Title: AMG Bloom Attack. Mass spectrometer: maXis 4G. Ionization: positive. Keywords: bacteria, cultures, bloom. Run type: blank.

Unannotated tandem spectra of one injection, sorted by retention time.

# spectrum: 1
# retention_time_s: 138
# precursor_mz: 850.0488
173.991 7
182.969 10
245.936 15
471.962 6
543.976 5
544.964 5
563.955 5
635.958 5
675.979 21
676.973 7
693.983 5
808.004 100
809.010 29
850.051 6
//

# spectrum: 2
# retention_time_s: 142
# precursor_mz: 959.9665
289.872 14
321.936 12
336.031 12
451.124 17
498.421 14
507.499 25
543.706 12
566.939 12
650.925 18
804.894 14
819.935 12
922.016 14
942.124 20
958.002 100
//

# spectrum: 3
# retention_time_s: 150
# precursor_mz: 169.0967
78.998 12
85.958 10
109.069 29
120.022 19
122.047 10
125.055 11
126.990 11
128.958 14
138.993 10
140.110 11
141.102 14
144.927 13
157.963 18
169.097 100
//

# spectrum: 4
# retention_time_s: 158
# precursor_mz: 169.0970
88.953 10
89.062 17
98.056 13
101.064 13
113.106 13
125.066 12
130.007 9
137.015 10
141.104 20
147.054 13
156.040 10
159.065 9
163.014 10
169.097 100
//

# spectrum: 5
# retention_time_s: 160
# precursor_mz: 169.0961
85.067 9
86.965 11
88.958 13
97.992 9
99.068 8
108.913 7
122.099 10
124.085 10
126.089 10
148.068 12
151.073 7
154.062 11
163.010 12
169.096 100
//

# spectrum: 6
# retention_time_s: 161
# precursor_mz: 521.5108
189.008 29
245.943 18
247.937 19
363.958 15
395.479 33
404.490 21
451.487 100
451.996 19
454.938 17
460.511 24
498.499 71
507.498 100
507.993 29
519.007 24
//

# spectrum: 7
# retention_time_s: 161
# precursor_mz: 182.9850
90.949 13
97.972 35
112.063 12
114.934 12
120.961 13
121.096 12
131.971 23
142.972 14
148.975 19
155.121 22
159.970 100
169.055 19
170.069 14
177.976 21
//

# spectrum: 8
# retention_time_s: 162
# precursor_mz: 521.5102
86.095 22
245.939 16
247.932 26
315.948 21
320.924 23
395.481 34
442.496 17
451.491 100
451.998 50
452.474 15
498.497 42
507.492 43
508.003 35
516.502 15
//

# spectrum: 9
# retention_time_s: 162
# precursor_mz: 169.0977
84.960 7
86.955 8
93.068 9
98.063 8
112.075 8
125.043 12
127.040 10
137.043 11
140.099 7
140.127 7
143.119 10
148.016 8
150.052 9
169.098 100
//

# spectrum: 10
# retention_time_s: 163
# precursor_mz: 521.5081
140.107 16
247.934 20
250.909 20
289.108 17
321.982 15
395.480 46
425.210 16
439.440 14
442.705 14
451.489 67
460.500 26
498.492 44
507.501 100
509.997 20
//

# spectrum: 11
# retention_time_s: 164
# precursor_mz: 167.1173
83.070 14
84.960 100
102.970 32
108.043 13
109.079 15
112.115 12
114.011 12
124.086 28
138.990 12
139.117 35
143.993 18
162.007 30
164.073 13
167.120 65
//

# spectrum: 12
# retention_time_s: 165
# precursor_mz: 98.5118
87.004 41
87.075 5
88.024 5
93.992 4
96.010 100
//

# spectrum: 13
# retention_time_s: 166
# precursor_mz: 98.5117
79.018 4
86.010 7
87.005 68
90.018 7
90.947 9
96.009 100
//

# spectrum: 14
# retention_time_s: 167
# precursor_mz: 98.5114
86.016 4
87.004 37
88.022 29
88.099 6
92.947 4
96.008 100
97.009 12
//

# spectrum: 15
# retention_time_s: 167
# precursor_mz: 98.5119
74.976 6
80.008 6
87.004 63
88.019 5
90.948 6
95.012 6
96.009 100
//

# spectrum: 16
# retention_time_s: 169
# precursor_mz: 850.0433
245.938 8
246.920 7
247.935 13
250.911 5
254.968 4
317.934 7
359.949 4
411.942 4
543.966 10
675.986 9
695.977 9
807.999 100
809.008 14
810.016 5
//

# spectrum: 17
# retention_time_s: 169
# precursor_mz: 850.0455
120.083 5
245.941 13
246.921 10
317.936 4
319.939 5
451.956 5
543.969 5
639.329 4
676.005 7
807.904 6
808.003 100
808.120 5
808.991 17
850.050 8
//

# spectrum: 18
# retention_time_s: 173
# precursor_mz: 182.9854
90.947 18
97.969 15
113.964 23
117.958 18
119.962 18
120.916 15
130.972 15
131.972 59
141.958 22
148.975 18
155.120 23
159.968 100
160.074 20
177.974 27
//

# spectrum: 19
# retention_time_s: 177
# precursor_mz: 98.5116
87.004 41
87.023 8
87.056 9
88.023 5
90.946 5
96.010 100
97.008 7
//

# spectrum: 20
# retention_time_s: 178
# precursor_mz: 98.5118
87.003 58
89.938 7
95.013 12
96.010 100
//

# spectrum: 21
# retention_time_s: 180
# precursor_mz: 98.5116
81.026 6
86.005 10
87.004 54
90.945 6
96.009 100
96.074 5
97.008 11
//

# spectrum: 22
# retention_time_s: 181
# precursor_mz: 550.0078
74.933 21
95.009 20
133.971 100
134.971 29
151.978 35
165.093 16
247.929 39
319.938 18
433.946 27
481.014 16
519.500 20
526.491 17
526.992 52
539.026 20
//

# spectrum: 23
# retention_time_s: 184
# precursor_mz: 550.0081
115.957 60
131.971 21
133.970 100
151.979 50
245.950 17
246.937 16
247.932 18
250.912 23
451.966 18
480.997 22
482.530 20
507.498 24
519.010 25
526.990 28
//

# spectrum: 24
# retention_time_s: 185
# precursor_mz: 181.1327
111.089 10
125.111 11
132.952 10
148.977 19
151.141 13
153.109 11
153.139 29
155.065 12
157.020 14
159.970 27
163.091 11
177.982 14
178.067 11
181.135 100
//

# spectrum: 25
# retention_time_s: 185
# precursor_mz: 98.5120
85.956 5
87.004 79
95.012 9
96.009 100
96.957 5
//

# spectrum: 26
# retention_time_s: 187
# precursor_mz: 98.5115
77.998 4
79.015 4
86.009 5
87.004 71
88.023 10
95.014 13
96.009 100
//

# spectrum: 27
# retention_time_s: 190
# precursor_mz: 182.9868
90.947 23
106.943 20
107.943 14
113.963 14
115.980 18
123.091 21
125.960 13
131.975 53
142.070 14
148.985 22
159.969 100
177.948 16
177.977 31
178.035 14
//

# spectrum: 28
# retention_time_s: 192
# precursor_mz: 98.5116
80.010 11
86.006 5
87.005 32
90.947 5
96.009 100
//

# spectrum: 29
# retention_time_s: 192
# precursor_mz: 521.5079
235.962 16
245.944 15
279.048 14
286.928 20
311.011 17
343.085 17
431.945 17
442.993 15
451.490 61
462.998 23
493.868 14
498.507 15
507.498 100
510.506 17
//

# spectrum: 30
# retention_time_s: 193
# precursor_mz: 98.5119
77.995 11
79.017 11
87.005 44
88.024 19
94.031 10
95.030 6
96.008 100
97.002 9
//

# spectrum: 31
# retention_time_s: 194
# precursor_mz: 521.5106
151.009 13
335.105 13
395.483 30
407.008 22
442.493 45
451.489 73
451.989 13
460.498 22
498.491 30
498.722 13
507.501 100
508.005 28
516.499 22
517.007 18
//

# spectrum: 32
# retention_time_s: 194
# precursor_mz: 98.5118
87.004 85
91.938 6
96.007 100
96.115 8
//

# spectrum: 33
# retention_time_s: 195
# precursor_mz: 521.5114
247.928 29
257.030 24
289.106 24
340.917 17
395.488 47
395.982 25
451.492 100
451.993 17
452.501 19
460.487 24
498.501 27
498.984 20
507.493 65
507.991 18
//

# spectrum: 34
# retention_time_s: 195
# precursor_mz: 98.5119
81.037 8
86.008 12
87.004 100
89.952 10
90.949 6
92.890 12
95.010 11
96.007 85
97.010 11
//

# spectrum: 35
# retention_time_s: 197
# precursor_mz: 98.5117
86.006 6
87.003 30
88.007 10
88.024 18
90.948 8
93.010 8
95.010 8
96.009 100
//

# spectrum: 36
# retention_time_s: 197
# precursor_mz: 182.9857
90.948 18
100.954 12
113.034 12
113.961 12
127.126 12
131.971 31
133.963 10
141.962 18
149.983 11
155.980 12
159.946 20
159.967 100
162.008 10
177.983 39
//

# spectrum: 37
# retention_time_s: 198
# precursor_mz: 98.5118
80.050 5
86.009 9
87.003 65
90.947 9
95.015 9
95.861 5
96.010 100
//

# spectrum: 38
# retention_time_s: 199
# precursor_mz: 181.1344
97.046 18
123.950 13
125.081 18
131.977 18
135.096 18
138.066 14
153.123 17
153.143 30
159.971 26
162.004 14
165.104 18
176.981 22
177.981 28
181.133 100
//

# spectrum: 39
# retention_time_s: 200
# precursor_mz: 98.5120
86.032 10
87.004 45
88.029 12
96.010 100
97.011 16
//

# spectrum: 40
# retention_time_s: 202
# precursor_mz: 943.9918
104.109 9
232.972 9
270.116 11
341.934 10
349.983 9
381.965 9
498.812 10
515.368 11
651.860 10
662.854 10
725.924 11
897.280 10
929.133 10
943.988 100
//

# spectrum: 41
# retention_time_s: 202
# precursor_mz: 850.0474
234.961 5
243.943 9
245.937 12
299.926 6
317.941 7
328.179 5
456.895 5
543.961 6
563.971 8
675.988 15
807.997 100
808.962 6
809.015 21
850.047 6
//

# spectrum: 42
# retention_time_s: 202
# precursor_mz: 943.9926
105.033 10
157.095 10
215.120 10
258.949 10
287.195 10
394.843 16
504.019 11
510.308 10
637.542 13
715.208 11
747.075 10
778.882 10
919.934 12
943.989 100
//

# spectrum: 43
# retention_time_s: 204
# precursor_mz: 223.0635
109.099 37
133.009 26
139.014 23
159.969 67
159.995 29
170.949 27
176.979 32
188.130 32
189.011 26
194.975 26
200.973 40
209.012 38
212.095 23
223.063 100
//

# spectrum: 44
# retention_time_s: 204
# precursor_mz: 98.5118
87.003 74
88.028 12
96.009 100
96.997 12
//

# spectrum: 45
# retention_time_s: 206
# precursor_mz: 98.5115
87.003 78
90.946 9
95.009 5
96.009 100
97.008 11
//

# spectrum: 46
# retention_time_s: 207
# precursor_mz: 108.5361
87.004 96
87.063 4
90.903 10
90.939 11
95.009 10
96.010 100
104.015 14
105.013 44
107.012 13
//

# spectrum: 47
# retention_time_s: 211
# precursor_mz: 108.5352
86.007 11
86.102 5
87.004 38
88.951 5
95.011 20
95.078 6
96.010 100
96.042 4
98.014 5
105.015 27
107.017 5
//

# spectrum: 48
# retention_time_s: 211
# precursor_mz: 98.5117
87.004 32
88.022 9
90.946 15
95.014 7
96.009 100
96.109 11
//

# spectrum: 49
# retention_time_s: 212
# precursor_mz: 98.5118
87.003 54
87.021 14
87.082 10
93.017 13
95.032 15
95.880 11
96.009 100
//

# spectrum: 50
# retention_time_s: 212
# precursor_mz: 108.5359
86.007 4
87.005 49
96.010 100
104.037 7
105.015 19
//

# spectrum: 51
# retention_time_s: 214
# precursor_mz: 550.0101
99.045 14
115.960 20
133.968 91
151.979 100
183.954 15
247.933 33
362.998 17
405.950 19
463.006 20
471.990 16
480.998 22
526.502 24
526.992 81
527.992 16
//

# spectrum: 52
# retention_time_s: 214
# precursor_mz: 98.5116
87.003 45
90.948 19
96.009 100
97.007 15
//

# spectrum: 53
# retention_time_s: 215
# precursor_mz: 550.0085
115.960 68
131.975 20
133.971 100
151.979 51
246.923 30
247.933 26
386.359 18
408.973 17
417.469 25
480.993 25
507.478 17
518.008 17
526.513 27
526.992 64
//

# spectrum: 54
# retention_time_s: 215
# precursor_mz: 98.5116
87.004 63
87.066 10
90.946 12
96.009 100
97.000 9
97.009 16
//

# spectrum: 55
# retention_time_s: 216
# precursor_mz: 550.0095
115.964 40
133.971 100
151.982 44
175.990 29
187.037 22
245.937 18
246.924 19
247.928 27
449.429 19
470.993 27
519.006 33
526.984 56
527.996 32
539.515 18
//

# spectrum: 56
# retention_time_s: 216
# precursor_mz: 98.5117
86.005 8
87.004 54
89.940 6
96.008 100
97.009 22
//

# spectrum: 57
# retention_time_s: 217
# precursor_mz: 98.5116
74.975 15
87.004 28
87.067 11
90.948 12
96.010 100
//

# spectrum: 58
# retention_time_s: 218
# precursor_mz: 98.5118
87.004 66
87.040 6
87.104 4
88.022 18
95.064 6
95.937 7
95.979 5
96.008 100
//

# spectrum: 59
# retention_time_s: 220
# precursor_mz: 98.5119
86.007 8
87.004 31
89.032 11
90.945 8
96.009 100
//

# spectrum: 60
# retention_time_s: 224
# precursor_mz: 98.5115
87.004 55
95.028 5
96.009 100
//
